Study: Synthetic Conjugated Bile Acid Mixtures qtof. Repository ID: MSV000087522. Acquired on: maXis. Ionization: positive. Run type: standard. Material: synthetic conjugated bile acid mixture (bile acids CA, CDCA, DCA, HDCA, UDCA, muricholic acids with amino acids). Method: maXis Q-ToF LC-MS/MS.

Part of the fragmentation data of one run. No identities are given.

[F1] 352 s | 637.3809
masses = [87.977, 121.101, 236.125, 261.151, 321.257, 339.267, 447.218, 488.390, 498.345, 535.355, 559.888, 563.342, 588.361, 591.341, 592.340, 593.350, 626.086, 637.380]
heights = [1, 1, 1, 1, 1, 2, 1, 1, 1, 1, 1, 1, 1, 21, 8, 1, 1, 100]

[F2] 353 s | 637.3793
masses = [161.132, 339.271, 498.357, 537.370, 538.362, 548.337, 563.336, 591.340, 592.343, 593.350, 637.379]
heights = [1, 1, 1, 1, 1, 2, 1, 22, 8, 1, 100]

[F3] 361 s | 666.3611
masses = [111.056, 120.079, 155.083, 174.033, 201.089, 202.096, 247.058, 292.081, 293.082, 295.130, 339.272, 397.271, 399.267, 534.313, 594.335, 648.342, 649.350, 666.362]
heights = [1, 2, 3, 1, 7, 1, 3, 17, 2, 1, 2, 5, 1, 4, 1, 4, 2, 100]

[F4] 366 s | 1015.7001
masses = [150.060, 321.260, 339.271, 454.333, 456.349, 457.353, 458.355, 474.360, 475.363, 488.320, 489.324, 490.323, 492.369, 493.373, 506.332, 507.334, 524.341, 525.344]
heights = [9, 5, 17, 4, 81, 23, 4, 28, 9, 100, 31, 9, 19, 6, 37, 12, 25, 8]

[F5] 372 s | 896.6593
masses = [86.095, 132.103, 213.166, 337.255, 338.256, 339.271, 357.281, 422.343, 456.350, 468.348, 469.350, 470.356, 486.358, 487.361, 500.336, 504.371, 505.375, 851.540]
heights = [4, 21, 3, 26, 5, 4, 4, 5, 3, 100, 30, 9, 31, 8, 5, 17, 7, 6]

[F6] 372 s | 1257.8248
masses = [473.242, 474.245, 475.240, 476.243, 829.555, 865.527, 867.533]
heights = [100, 24, 33, 8, 2, 6, 2]

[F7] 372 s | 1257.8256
masses = [473.242, 474.245, 475.240, 476.242, 829.554, 865.526, 866.534]
heights = [100, 23, 33, 6, 2, 6, 2]

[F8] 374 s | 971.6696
masses = [159.092, 188.072, 205.099, 206.102, 321.261, 339.271, 340.276, 543.359, 544.363, 545.365, 561.369, 562.373, 563.374, 579.379, 580.385]
heights = [2, 8, 31, 4, 5, 20, 4, 100, 38, 7, 35, 13, 2, 14, 6]

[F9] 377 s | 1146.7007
masses = [194.051, 205.099, 339.271, 340.277, 532.312, 533.313, 543.360, 544.363, 545.366, 550.321, 551.323, 561.370, 562.373, 563.378, 568.332, 579.380, 580.383, 581.387]
heights = [4, 16, 13, 4, 29, 9, 100, 38, 6, 14, 4, 58, 21, 4, 9, 50, 18, 4]

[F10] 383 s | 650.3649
masses = [230.090, 231.064, 261.150, 276.057, 276.085, 277.088, 289.157, 321.258, 397.279, 415.288, 521.413, 582.685, 584.334, 585.338, 586.338, 632.360, 633.358, 650.365]
heights = [1, 2, 2, 1, 10, 3, 1, 1, 2, 1, 1, 1, 19, 5, 2, 6, 3, 100]

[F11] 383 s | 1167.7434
masses = [254.105, 339.275, 504.347, 505.349, 522.363, 523.363, 540.368, 541.376, 584.336, 585.329, 592.363, 593.366, 594.367, 610.372, 611.375, 628.383, 629.391, 666.366]
heights = [11, 9, 34, 8, 8, 5, 6, 4, 5, 7, 100, 44, 11, 28, 14, 17, 8, 5]

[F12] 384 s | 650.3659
masses = [132.101, 133.089, 163.109, 224.092, 230.079, 231.060, 276.085, 277.085, 339.277, 397.276, 398.272, 415.282, 470.367, 584.331, 585.325, 611.370, 632.359, 650.367]
heights = [1, 1, 1, 1, 2, 1, 10, 2, 1, 1, 1, 2, 1, 10, 4, 2, 3, 100]

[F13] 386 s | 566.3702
masses = [102.053, 120.066, 161.134, 173.136, 185.135, 189.075, 211.148, 229.160, 321.257, 339.271, 340.276, 397.270, 398.282, 399.279, 458.327, 545.344, 563.355, 564.356]
heights = [5, 7, 5, 5, 5, 5, 4, 8, 7, 14, 7, 5, 8, 6, 17, 5, 100, 22]

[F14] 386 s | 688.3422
masses = [96.046, 159.093, 181.086, 226.949, 302.294, 314.064, 321.260, 339.271, 360.036, 453.346, 497.346, 529.394, 576.315, 580.303, 598.320, 642.299, 643.305, 688.343]
heights = [4, 12, 4, 4, 4, 14, 4, 4, 5, 4, 5, 5, 4, 4, 10, 16, 7, 100]

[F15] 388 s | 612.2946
masses = [191.972, 200.952, 204.029, 209.082, 238.013, 238.073, 260.160, 437.265, 453.248, 454.244, 522.261, 523.270, 566.251, 567.259, 568.244, 609.345, 610.337, 612.295]
heights = [4, 2, 2, 1, 10, 2, 1, 4, 6, 2, 1, 2, 24, 8, 2, 3, 1, 100]

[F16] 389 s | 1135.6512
masses = [148.044, 176.039, 194.051, 297.225, 321.260, 322.263, 339.271, 340.274, 341.276, 357.281, 358.286, 532.311, 533.313, 534.313, 550.320, 551.324, 568.330, 569.334]
heights = [4, 6, 7, 2, 13, 3, 100, 24, 3, 18, 5, 44, 14, 4, 21, 7, 11, 5]

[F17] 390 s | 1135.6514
masses = [148.044, 176.039, 194.050, 321.260, 322.265, 339.271, 340.274, 341.277, 357.282, 358.284, 532.310, 533.314, 534.311, 550.320, 551.325, 568.332, 569.336]
heights = [4, 8, 7, 14, 4, 100, 25, 2, 18, 4, 37, 11, 4, 13, 5, 8, 3]

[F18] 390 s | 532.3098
masses = [121.102, 147.119, 148.043, 171.119, 185.136, 187.149, 201.167, 211.149, 215.183, 225.166, 239.184, 297.224, 321.257, 322.263, 339.272, 340.276, 454.335, 529.368]
heights = [13, 14, 28, 14, 12, 10, 14, 14, 18, 18, 12, 19, 55, 23, 100, 18, 10, 32]

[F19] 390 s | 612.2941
masses = [87.976, 119.985, 191.975, 238.017, 247.160, 309.013, 339.278, 397.294, 437.269, 438.278, 453.243, 454.245, 522.268, 524.255, 566.253, 567.257, 609.353, 612.295]
heights = [3, 1, 6, 5, 2, 1, 1, 1, 2, 1, 4, 2, 2, 1, 26, 7, 3, 100]

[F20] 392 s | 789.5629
masses = [139.075, 211.092, 259.171, 342.870, 357.277, 358.289, 395.140, 397.275, 415.286, 433.303, 434.292, 544.351, 584.325, 616.311, 617.326, 722.282, 787.551, 789.562]
heights = [1, 1, 1, 1, 2, 2, 1, 2, 5, 1, 1, 1, 1, 1, 1, 1, 1, 100]

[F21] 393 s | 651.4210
masses = [120.082, 142.090, 159.076, 187.108, 205.121, 211.146, 215.182, 229.159, 241.119, 311.273, 321.267, 339.272, 340.278, 408.327, 497.338, 498.338, 543.377, 560.341]
heights = [11, 27, 26, 18, 57, 14, 18, 21, 16, 13, 17, 29, 25, 14, 100, 39, 39, 25]

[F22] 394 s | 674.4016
masses = [110.071, 182.094, 200.067, 228.100, 229.103, 229.163, 321.261, 339.273, 340.271, 548.343, 566.357, 567.364, 568.355, 583.372, 584.374, 656.397, 657.393, 674.410]
heights = [9, 24, 4, 100, 10, 6, 10, 8, 5, 4, 60, 35, 5, 37, 24, 16, 8, 13]

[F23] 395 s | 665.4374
masses = [84.079, 121.101, 156.103, 173.092, 173.128, 219.136, 220.144, 229.159, 269.004, 301.195, 309.179, 321.259, 339.272, 415.257, 511.352, 512.359, 557.396, 558.394]
heights = [19, 15, 20, 30, 13, 61, 12, 18, 11, 18, 12, 26, 61, 11, 100, 44, 62, 21]

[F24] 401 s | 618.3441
masses = [172.042, 329.961, 331.953, 393.970, 395.972, 413.976, 415.978, 455.983, 476.001, 477.992, 480.270, 528.313, 529.319, 530.316, 531.313, 540.012, 558.017, 618.340]
heights = [3, 3, 3, 5, 3, 8, 4, 6, 5, 12, 3, 100, 23, 5, 3, 32, 14, 8]

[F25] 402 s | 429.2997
masses = [105.068, 109.066, 116.070, 128.075, 153.054, 159.079, 160.106, 161.135, 167.068, 177.130, 224.096, 240.196, 260.833, 304.203, 306.204, 409.822, 427.230, 429.300]
heights = [1, 1, 1, 1, 1, 1, 1, 1, 1, 1, 1, 1, 1, 1, 1, 1, 1, 100]

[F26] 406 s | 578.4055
masses = [86.094, 132.103, 133.104, 135.116, 149.132, 177.130, 201.165, 211.152, 214.145, 215.183, 229.162, 229.197, 321.260, 322.263, 339.271, 340.275, 470.364, 471.368]
heights = [39, 100, 12, 10, 9, 10, 15, 12, 16, 24, 11, 12, 43, 11, 60, 16, 79, 29]

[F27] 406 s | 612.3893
masses = [120.081, 166.088, 167.091, 203.147, 211.150, 215.184, 227.184, 229.160, 248.130, 297.226, 321.259, 322.265, 339.271, 340.274, 504.349, 505.353, 609.335, 610.335]
heights = [39, 100, 7, 6, 9, 8, 7, 5, 10, 8, 17, 7, 41, 11, 45, 24, 15, 6]

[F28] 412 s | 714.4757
masses = [110.073, 122.027, 156.078, 219.177, 220.180, 229.196, 243.178, 321.264, 339.276, 460.290, 461.295, 462.294, 478.301, 494.331, 512.341, 513.356, 530.356, 711.138]
heights = [6, 6, 7, 100, 21, 11, 6, 5, 23, 82, 25, 7, 9, 6, 7, 7, 7, 12]

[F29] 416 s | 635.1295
masses = [83.082, 109.098, 121.101, 133.107, 149.133, 152.073, 175.150, 177.130, 187.153, 198.944, 231.183, 321.263, 339.266, 437.807, 438.305, 536.327, 537.349, 635.128]
heights = [20, 13, 12, 13, 17, 17, 10, 14, 11, 11, 9, 21, 20, 10, 10, 16, 29, 100]

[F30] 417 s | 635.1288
masses = [107.086, 123.117, 147.117, 149.134, 163.149, 173.137, 175.152, 321.260, 322.258, 339.271, 437.805, 536.345, 537.341, 538.338, 632.168, 633.172, 633.432, 635.132]
heights = [12, 11, 20, 10, 17, 10, 13, 22, 12, 26, 15, 20, 41, 12, 12, 34, 25, 100]

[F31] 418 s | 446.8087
masses = [81.068, 91.052, 95.084, 119.050, 123.044, 136.077, 137.081, 147.047, 148.051, 165.057, 166.061, 182.083, 183.085, 188.075, 339.266, 359.029, 445.245]
heights = [2, 6, 3, 10, 11, 100, 7, 4, 2, 59, 9, 80, 4, 6, 3, 2, 2]
